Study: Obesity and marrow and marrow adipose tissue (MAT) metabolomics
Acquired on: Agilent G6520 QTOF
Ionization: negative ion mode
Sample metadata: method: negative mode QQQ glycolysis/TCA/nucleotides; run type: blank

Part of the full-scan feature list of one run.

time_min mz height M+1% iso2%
16.93 727.362 3.9e2 - -
16.93 546.314 3.7e2 - -
16.93 358.155 3.7e2 - -
16.94 671.339 6.9e2 - -
16.94 257.928 6.3e2 - -
16.96 446.239 7.6e2 - -
16.96 337.900 6.2e2 - -
16.96 464.271 5.5e2 - -
16.96 282.253 4.7e2 - -
16.96 277.142 3.8e2 - -
16.98 270.903 5.7e2 - -
16.98 248.042 5.6e2 - -
16.98 276.050 4.2e2 - -
16.98 464.265 4.1e2 - -
16.99 511.285 3.5e2 - -
17.01 412.824 5.4e2 - -
17.01 697.357 5.3e2 - -
17.01 130.088 4.8e2 - -
17.01 605.345 3.8e2 - -
17.01 664.341 3.2e2 - -
17.03 205.071 6.9e2 - -
17.03 527.273 5.8e2 - -
17.03 491.278 4.8e2 - -
17.03 219.085 4.8e2 - -
17.03 420.219 4.5e2 - -
17.03 499.274 4.4e2 - -
17.03 591.331 4.0e2 - -
17.03 432.270 3.6e2 - -
17.04 402.997 7.2e2 - -
17.04 531.307 6.0e2 - -
17.04 430.834 4.0e2 - -
17.04 528.297 3.9e2 - -
17.08 331.101 6.1e2 - -
17.08 421.223 5.3e2 - -
17.08 637.337 5.2e2 - -
17.08 227.201 4.6e2 - -
17.08 388.138 4.4e2 - -
17.08 434.302 4.1e2 - -
17.08 161.044 3.4e2 - -
17.08 416.271 3.3e2 - -
17.09 418.228 5.7e2 - -
17.09 235.927 4.3e2 - -
17.11 460.236 4.4e2 - -
17.13 372.869 5.5e2 - -
17.13 177.039 5.2e2 - -
17.13 397.869 4.4e2 - -
17.13 434.293 4.1e2 - -
17.13 153.868 3.2e2 - -
17.14 505.281 6.8e2 - -
17.14 546.321 4.3e2 - -
17.14 519.282 3.6e2 - -
17.16 173.081 7.4e2 - -
17.16 419.214 6.6e2 - -
17.16 326.019 5.8e2 - -
17.16 534.808 3.7e2 - -
17.18 371.870 6.6e2 - -
17.19 367.885 7.8e2 - -
17.19 419.208 5.0e2 - -
17.19 347.084 4.9e2 - -
17.19 637.346 4.7e2 - -
17.19 697.342 4.1e2 - -
17.21 335.901 7.1e2 - -
17.21 502.275 5.5e2 - -
17.21 155.948 4.7e2 - -
17.21 241.218 4.4e2 - -
17.21 697.353 4.2e2 - -
17.23 313.908 5.3e2 - -
17.23 288.066 3.7e2 - -
17.24 517.283 7.5e2 - -
17.24 294.892 7.2e2 - -
17.24 314.055 6.6e2 - -
17.24 401.202 4.6e2 - -
17.24 727.363 4.3e2 - -
17.24 506.300 4.0e2 - -
17.26 473.268 7.9e2 - -
17.26 347.007 7.1e2 - -
17.26 420.223 6.1e2 - -
17.26 518.271 3.4e2 - -
17.28 259.927 3.7e2 - -
17.29 195.993 6.1e2 - -
17.29 119.034 6.0e2 - -
17.29 238.979 5.1e2 - -
17.29 546.311 4.5e2 - -
17.29 681.351 4.1e2 - -
17.31 270.899 7.9e2 - -
17.31 460.232 5.3e2 - -
17.31 416.264 3.6e2 - -
17.32 442.867 7.5e2 - -
17.32 338.899 5.8e2 - -
17.32 347.001 5.7e2 - -
17.32 502.259 5.7e2 - -
17.32 170.833 5.2e2 - -
17.32 248.047 4.0e2 - -
17.34 418.233 6.5e2 - -
17.36 133.014 7.1e2 - -
17.36 335.906 5.9e2 - -
17.36 172.832 4.6e2 - -
17.36 516.284 3.9e2 - -
17.36 664.344 3.6e2 - -
17.37 294.888 7.0e2 - -
17.37 673.343 4.6e2 - -
17.37 699.357 4.1e2 - -
17.39 138.977 6.6e2 - -
17.39 491.270 6.1e2 - -
17.39 579.332 5.9e2 - -
17.39 347.088 5.2e2 - -
17.39 201.801 3.3e2 - -
17.41 434.301 6.7e2 - -
17.41 444.866 4.8e2 - -
17.41 314.909 4.7e2 - -
17.41 304.062 4.4e2 - -
17.41 389.122 4.1e2 - -
17.42 329.091 6.3e2 - -
17.42 404.994 4.6e2 - -
17.44 388.132 6.6e2 - -
17.44 514.295 5.6e2 - -
17.44 474.258 4.6e2 - -
17.44 506.286 4.2e2 - -
17.46 306.080 7.5e2 - -
17.46 395.871 5.1e2 - -
17.46 303.232 4.2e2 - -
17.46 415.182 3.5e2 - -
17.46 699.344 3.3e2 - -
17.47 486.257 7.3e2 - -
17.49 198.953 8.0e2 - -
17.49 527.279 5.7e2 - -
17.49 491.265 5.4e2 - -
17.49 371.874 5.2e2 - -
17.49 172.836 4.3e2 - -
17.49 519.277 3.8e2 - -
17.52 227.200 5.8e2 - -
17.52 253.216 5.8e2 - -
17.52 341.029 5.3e2 - -
17.52 544.307 3.6e2 - -
17.52 261.057 3.5e2 - -
17.54 290.905 6.8e2 - -
17.54 255.823 4.3e2 - -
17.54 440.875 4.3e2 - -
17.54 358.158 3.9e2 - -
17.54 155.948 3.7e2 - -
17.56 119.035 5.8e2 - -
17.56 458.220 5.8e2 - -
17.56 136.891 5.2e2 - -
17.56 531.288 4.9e2 - -
17.56 477.268 4.8e2 - -
17.56 456.831 3.5e2 - -
17.56 639.314 3.3e2 - -
17.57 187.098 6.1e2 - -
17.57 248.047 4.8e2 - -
17.57 297.819 4.7e2 - -
17.57 534.810 4.5e2 - -
17.57 475.271 4.5e2 - -
17.59 499.282 5.9e2 - -
17.59 546.310 5.2e2 - -
17.59 447.260 4.8e2 - -
17.59 430.837 4.5e2 - -
17.59 528.308 3.6e2 - -
17.59 372.136 3.4e2 - -
17.61 367.887 6.4e2 - -
17.61 173.080 5.5e2 - -
17.61 372.865 5.3e2 - -
17.61 390.255 4.3e2 - -
17.61 474.250 4.1e2 - -
17.61 141.016 4.1e2 - -
17.61 729.361 3.9e2 - -
17.61 132.869 3.9e2 - -
17.62 138.980 7.0e2 - -
17.62 474.844 5.5e2 - -
17.62 637.330 5.2e2 - -
17.62 460.232 4.9e2 - -
17.62 367.066 4.6e2 - -
17.62 661.372 4.6e2 - -
17.62 401.200 3.5e2 - -
17.64 490.285 8.2e2 - -
17.64 259.922 5.5e2 - -
17.64 195.992 4.9e2 - -
17.64 276.052 4.3e2 - -
17.64 368.887 4.2e2 - -
17.64 544.311 4.0e2 - -
17.64 420.227 3.5e2 - -
17.66 389.120 5.0e2 - -
17.66 119.032 4.6e2 - -
17.66 436.978 3.7e2 - -
17.67 311.905 8.2e2 - -
17.67 211.932 4.8e2 - -
17.69 397.865 5.5e2 - -
17.69 435.286 5.1e2 - -
17.69 170.835 4.7e2 - -
17.69 394.971 4.3e2 - -
17.69 288.065 3.5e2 - -
17.71 316.060 6.6e2 - -
17.71 314.906 5.7e2 - -
17.71 471.259 5.6e2 - -
17.71 531.301 5.5e2 - -
17.71 176.044 4.7e2 - -
17.71 248.047 3.8e2 - -
17.71 260.920 3.8e2 - -
17.71 456.831 3.8e2 - -
17.72 270.906 6.8e2 - -
17.72 546.317 4.9e2 - -
